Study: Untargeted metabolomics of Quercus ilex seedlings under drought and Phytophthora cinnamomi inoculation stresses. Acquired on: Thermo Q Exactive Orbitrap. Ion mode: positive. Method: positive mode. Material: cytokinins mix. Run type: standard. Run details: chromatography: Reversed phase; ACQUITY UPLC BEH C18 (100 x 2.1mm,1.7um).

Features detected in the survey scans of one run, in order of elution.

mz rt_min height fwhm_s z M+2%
175.988 6.89 1.9e5 6 - -
133.065 6.89 1.3e5 27 - -
259.964 6.89 1.2e5 7 - -
207.135 6.91 1.4e5 14 - -
139.018 6.91 1.2e5 3 - -
245.128 6.91 1.1e5 11 - -
116.990 6.92 3.2e5 38 - -
181.122 6.92 2.2e5 31 - -
128.980 6.92 1.9e5 249 - -
199.133 6.92 1.1e5 11 - -
201.073 6.92 1.1e5 6 - -
311.146 6.93 1.4e5 5 - -
136.954 6.95 1.4e5 18 - -
127.075 6.96 2.9e5 29 - -
225.109 6.97 4.8e5 4 - -
193.119 6.97 3.4e5 6 - -
489.264 6.97 3.0e5 4 - -
231.159 6.97 2.2e5 6 - -
141.002 6.97 1.4e5 31 - -
151.075 6.97 1.4e5 32 - -
118.975 6.97 1.1e5 16 - -
253.141 6.99 1.3e5 19 - -
163.050 6.99 1.2e5 4 - -
253.179 6.99 1.1e5 13 - -
213.146 7.00 1.5e5 8 - -
260.001 7.00 1.3e5 10 - -
196.091 7.00 1.3e5 7 - -
126.981 7.00 1.2e5 10 - -
227.125 7.01 6.2e5 6 - -
153.054 7.01 2.9e5 11 - -
266.172 7.01 2.6e5 4 - -
212.164 7.01 1.6e5 6 - -
373.205 7.01 1.1e5 6 - -
144.065 7.04 1.6e5 48 - -
209.033 7.04 1.4e5 9 - -
203.059 7.04 1.3e5 16 - -
261.908 7.04 1.2e5 20 - -
280.162 7.04 1.1e5 20 - -
149.007 7.05 3.3e5 6 - -
155.070 7.05 1.5e5 36 - -
147.014 7.05 1.3e5 9 - -
97.101 7.07 6.5e5 28 - -
109.065 7.07 2.6e5 18 - -
177.088 7.07 2.0e5 3 - -
115.112 7.08 2.9e5 34 - -
173.981 7.08 2.3e5 84 - -
229.141 7.08 2.1e5 7 - -
154.047 7.09 1.0e5 6 - -
245.128 7.11 1.4e5 7 - -
345.906 7.11 1.2e5 8 - -
97.968 7.11 1.1e5 8 - -
269.136 7.12 1.5e5 31 - -
282.905 7.12 1.2e5 8 - -
175.096 7.14 1.1e5 10 - -
173.977 7.16 1.4e5 48 - -
128.070 7.16 1.3e5 13 - -
163.983 7.18 1.9e5 32 - -
239.125 7.18 1.0e5 11 - -
267.157 7.19 1.2e5 10 - -
315.178 7.19 1.1e5 6 - -
225.109 7.20 9.4e5 5 - -
217.143 7.20 5.1e5 4 - -
203.127 7.20 4.0e5 5 - -
129.959 7.20 1.6e5 15 - -
172.133 7.20 1.4e5 5 - -
142.962 7.20 1.1e5 10 - -
281.136 7.22 1.9e5 5 - -
136.074 7.22 1.6e5 56 - -
161.009 7.22 1.3e5 25 - -
255.120 7.22 1.3e5 13 - -
118.974 7.22 1.1e5 9 - -
160.045 7.22 1.0e5 8 - -
118.981 7.23 2.6e5 72 - -
124.076 7.23 1.6e5 61 - -
112.039 7.23 1.4e5 7 - -
137.132 7.23 1.1e5 4 - -
98.985 7.24 2.3e5 8 - -
141.002 7.24 1.6e5 11 - -
137.993 7.24 1.4e5 29 - -
141.054 7.26 1.3e5 5 - -
144.138 7.27 4.1e5 6 - -
127.075 7.27 2.6e5 15 - -
153.054 7.27 2.6e5 15 - -
213.185 7.27 1.4e5 46 - -
109.076 7.27 1.3e5 34 - -
253.141 7.27 1.2e5 9 - -
187.133 7.28 9.5e5 5 - -
186.149 7.28 2.3e5 3 - -
201.073 7.28 1.2e5 16 - -
295.928 7.28 1.1e5 12 - -
133.101 7.30 2.2e5 12 - -
203.052 7.30 1.5e5 39 - -
157.086 7.30 1.3e5 15 - -
187.008 7.30 1.3e5 6 - -
267.193 7.30 1.2e5 6 - -
162.958 7.30 1.1e5 11 - -
135.117 7.31 1.4e5 44 - -
215.164 7.32 2.6e5 32 - -
135.044 7.32 1.4e5 6 - -
175.096 7.32 1.4e5 6 - -
